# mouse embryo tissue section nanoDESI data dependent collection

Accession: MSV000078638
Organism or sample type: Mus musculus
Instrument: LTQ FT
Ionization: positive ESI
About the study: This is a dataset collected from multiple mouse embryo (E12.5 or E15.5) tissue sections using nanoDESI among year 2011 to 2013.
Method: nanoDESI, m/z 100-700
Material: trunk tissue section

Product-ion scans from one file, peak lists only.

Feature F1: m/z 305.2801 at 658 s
Strong (>30%): 212.2020	273.0750
Medium (10-30%): 213.2203	215.1477	272.1198	287.2445
Weak (<10%): 91.0732	129.1029	191.1694	217.1179	245.1145	245.9197	247.0674	256.2856	261.2233	261.9911	274.1915	288.1148

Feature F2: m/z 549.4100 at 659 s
Strong (>30%): 298.3459
Medium (10-30%): 355.3517	377.2795	383.3556	397.3720	405.3626	419.3055	490.5943	531.3151
Weak (<10%): 364.2255	414.4111	472.9138	489.4102	491.2697	516.3373	517.3480	518.3517	532.4027

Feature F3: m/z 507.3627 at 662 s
Strong (>30%): 355.2598	377.2093	381.1933	421.1376
Medium (10-30%): 243.1489	341.3181	363.2896	382.1853	422.3009	439.1186	449.1817	475.3451	489.3793
Weak (<10%): 287.2159	378.3461	380.6911	435.2035	447.3239

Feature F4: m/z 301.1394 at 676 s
Strong (>30%): 240.0837	242.7599	245.0467	283.1169
Medium (10-30%): 212.0523	241.0931	269.0853	271.0110	272.1483
Weak (<10%): 171.0610	196.9594	210.9963	223.0811	226.0809	232.9436	255.1033	256.9608	284.1664

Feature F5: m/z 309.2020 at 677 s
Strong (>30%): 221.0276	277.0995
Medium (10-30%): 111.0854	276.2263	278.2192	291.2182
Weak (<10%): 199.0585	206.1922	222.1577	236.1823	237.1217	238.1490	249.2368	251.2066	265.1602	290.3099	292.2179

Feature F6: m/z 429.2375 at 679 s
Strong (>30%): 352.9554	370.4319
Medium (10-30%): 227.1571	228.1081	267.1201	268.1113	301.1710	317.1659	327.2635	369.2790	371.1292	396.2168	397.2394	410.2178	411.2675
Weak (<10%): 302.1871	352.0573	385.3214

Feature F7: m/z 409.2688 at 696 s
Strong (>30%): 377.3198	391.2948
Medium (10-30%): 295.2303	365.2776	378.3244	392.3165
Weak (<10%): 169.0091	265.2233	281.1818	349.2727	351.3636	366.2223	381.1818

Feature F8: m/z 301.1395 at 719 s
Strong (>30%): 240.0829	242.8048	244.9933
Medium (10-30%): 212.0684	269.1379	271.1325	272.1133	283.1443
Weak (<10%): 211.0722	223.1434	225.0624	226.1071	232.9920	241.1597	255.2518	256.7445	270.1777	284.1491

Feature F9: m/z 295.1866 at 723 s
Strong (>30%): 182.9950	263.1911	277.1244
Medium (10-30%): 235.1454	236.1769	237.1654	262.1992	264.2279	278.2316
Weak (<10%): 195.2353	209.1044	217.0724	221.2726	226.9883	248.1746	251.0457	252.2690	276.1493

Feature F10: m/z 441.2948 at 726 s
Strong (>30%): 315.0970
Medium (10-30%): 316.1317	409.3189
Weak (<10%): 171.0445	365.1282	373.1997	380.4459	381.3968	382.6658	397.1411	408.3249	422.2486	423.2803	424.2998

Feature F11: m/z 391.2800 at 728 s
Strong (>30%): 148.9729	278.9172
Medium (10-30%): 167.0436	359.2497	360.3200	373.1710
Weak (<10%): 205.0457	260.9605	333.1343	347.2681	358.2502	361.2236	372.3050	374.2966

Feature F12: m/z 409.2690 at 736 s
Strong (>30%): 202.0071	246.0499	296.0954	349.0652	350.0490	351.1120	377.2999	390.1995
Medium (10-30%): 223.0543	261.9113	277.9232	297.0379	306.3232	334.9532	391.2187	392.4052
Weak (<10%): 339.3158	365.2298
